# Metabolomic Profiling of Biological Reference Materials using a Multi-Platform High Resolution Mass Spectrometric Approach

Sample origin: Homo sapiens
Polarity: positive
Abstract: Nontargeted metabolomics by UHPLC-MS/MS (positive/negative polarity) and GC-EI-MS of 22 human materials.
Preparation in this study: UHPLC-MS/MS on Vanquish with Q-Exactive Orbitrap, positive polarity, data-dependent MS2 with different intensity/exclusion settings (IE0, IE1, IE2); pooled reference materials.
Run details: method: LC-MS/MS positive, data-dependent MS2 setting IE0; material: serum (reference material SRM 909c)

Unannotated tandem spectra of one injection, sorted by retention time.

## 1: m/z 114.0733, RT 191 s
55.9347; 1 | 68.0496; 2 | 72.0808; 8 | 72.9372; 100 | 73.0468; 7 | 86.0600; 5 | 86.0712; 4 | 90.9477; 65 | 91.0573; 31 | 104.0819; 1 | 108.9583; 17

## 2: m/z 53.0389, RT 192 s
50.0156; 2 | 51.0234; 7 | 53.0389; 100

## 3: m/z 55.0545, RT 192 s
51.0233; 1 | 53.0026; 15 | 53.0390; 36 | 55.0546; 100

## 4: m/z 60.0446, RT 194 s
54.0059; 1 | 60.0447; 100

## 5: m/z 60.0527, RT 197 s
54.0059; 1 | 60.0528; 100

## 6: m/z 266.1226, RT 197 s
156.9973; 33 | 184.0085; 4 | 185.0301; 6 | 197.0289; 9 | 199.0441; 52 | 241.0911; 100 | 243.1072; 55 | 266.1238; 11

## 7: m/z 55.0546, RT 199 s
51.0234; 2 | 53.0026; 14 | 53.0390; 37 | 55.0546; 100

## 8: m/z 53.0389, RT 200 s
50.0155; 3 | 51.0233; 7 | 53.0390; 100

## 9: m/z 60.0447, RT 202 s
60.0447; 93 | 60.0528; 100 | 60.0810; 60

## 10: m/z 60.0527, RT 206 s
58.0544; 1 | 60.0527; 100

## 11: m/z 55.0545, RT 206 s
53.0026; 16 | 53.0389; 36 | 55.0546; 100

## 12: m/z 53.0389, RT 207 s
50.0155; 2 | 51.0233; 7 | 53.0389; 100

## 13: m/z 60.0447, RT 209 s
54.0059; 1 | 60.0447; 100

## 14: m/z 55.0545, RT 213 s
51.0233; 1 | 53.0026; 14 | 53.0390; 37 | 55.0546; 100

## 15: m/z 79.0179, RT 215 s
51.0233; 3 | 52.0311; 3 | 53.0026; 18 | 53.0390; 11 | 55.0182; 6 | 56.9651; 100 | 58.5050; 2 | 61.0400; 3 | 62.9102; 2 | 67.5100; 22 | 76.5152; 19 | 79.0211; 3

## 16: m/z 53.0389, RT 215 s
50.0155; 3 | 51.0233; 7 | 53.0389; 100

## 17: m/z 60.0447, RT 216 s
54.0059; 1 | 58.0837; 1 | 60.0447; 100

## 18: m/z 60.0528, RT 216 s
55.0621; 1 | 60.0528; 100

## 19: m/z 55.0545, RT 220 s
51.0232; 1 | 51.9594; 1 | 53.0025; 16 | 53.0389; 33 | 55.0545; 100

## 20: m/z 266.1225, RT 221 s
57.0402; 4 | 104.8972; 4 | 116.9662; 5 | 131.0552; 4 | 132.0414; 4 | 142.9818; 9 | 156.9972; 31 | 185.0289; 12 | 197.0291; 14 | 199.0444; 49 | 201.0595; 5 | 241.0911; 100 | 243.1069; 51 | 266.1223; 8

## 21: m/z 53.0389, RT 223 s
50.0155; 3 | 51.0233; 7 | 53.0389; 100

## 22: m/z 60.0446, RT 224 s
54.0059; 1 | 60.0447; 100

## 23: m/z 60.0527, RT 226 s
54.0059; 1 | 60.0527; 100

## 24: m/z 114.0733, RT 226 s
55.9347; 1 | 68.0495; 1 | 72.0808; 6 | 72.9371; 100 | 73.0468; 8 | 86.0599; 1 | 86.0714; 2 | 90.9477; 65 | 91.0573; 30 | 108.9583; 18

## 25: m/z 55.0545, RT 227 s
51.0233; 2 | 53.0025; 16 | 53.0389; 37 | 55.0545; 100

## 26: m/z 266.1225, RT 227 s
102.1374; 3 | 116.9660; 6 | 142.9822; 9 | 156.9975; 37 | 159.0127; 5 | 185.0291; 9 | 197.0294; 17 | 199.0445; 49 | 218.8554; 4 | 241.0911; 100 | 243.1069; 56 | 266.1233; 15

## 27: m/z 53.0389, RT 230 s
50.0155; 3 | 51.0233; 7 | 53.0389; 100

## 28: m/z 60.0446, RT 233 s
54.0058; 2 | 57.0443; 1 | 60.0447; 100

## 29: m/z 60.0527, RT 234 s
59.9304; 1 | 59.9613; 1 | 60.0447; 70 | 60.0528; 100 | 60.0810; 62

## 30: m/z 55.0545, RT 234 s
51.0232; 2 | 53.0026; 14 | 53.0138; 2 | 53.0389; 35 | 55.0545; 100

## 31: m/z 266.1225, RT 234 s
142.9821; 11 | 156.9973; 30 | 159.0130; 8 | 185.0292; 7 | 187.0436; 7 | 197.0289; 15 | 199.0442; 60 | 201.0605; 7 | 241.0911; 100 | 243.1066; 47 | 266.1229; 16

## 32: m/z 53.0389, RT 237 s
50.0155; 3 | 51.0233; 6 | 53.0389; 100

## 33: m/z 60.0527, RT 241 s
57.9462; 1 | 60.0528; 100

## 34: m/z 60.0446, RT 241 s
53.9654; 1 | 54.0059; 1 | 60.0447; 100

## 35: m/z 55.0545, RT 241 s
51.0234; 1 | 53.0026; 12 | 53.0390; 38 | 55.0546; 100

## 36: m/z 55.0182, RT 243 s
51.0233; 5 | 53.0026; 43 | 53.0390; 100 | 55.0182; 26

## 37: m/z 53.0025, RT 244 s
50.0155; 1 | 51.0233; 2 | 53.0025; 100

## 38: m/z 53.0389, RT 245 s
50.0154; 3 | 51.0233; 8 | 53.0389; 100

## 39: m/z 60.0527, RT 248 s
60.0447; 58 | 60.0527; 100 | 60.0810; 57

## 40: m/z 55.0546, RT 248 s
51.0231; 1 | 53.0025; 17 | 53.0389; 40 | 55.0545; 100
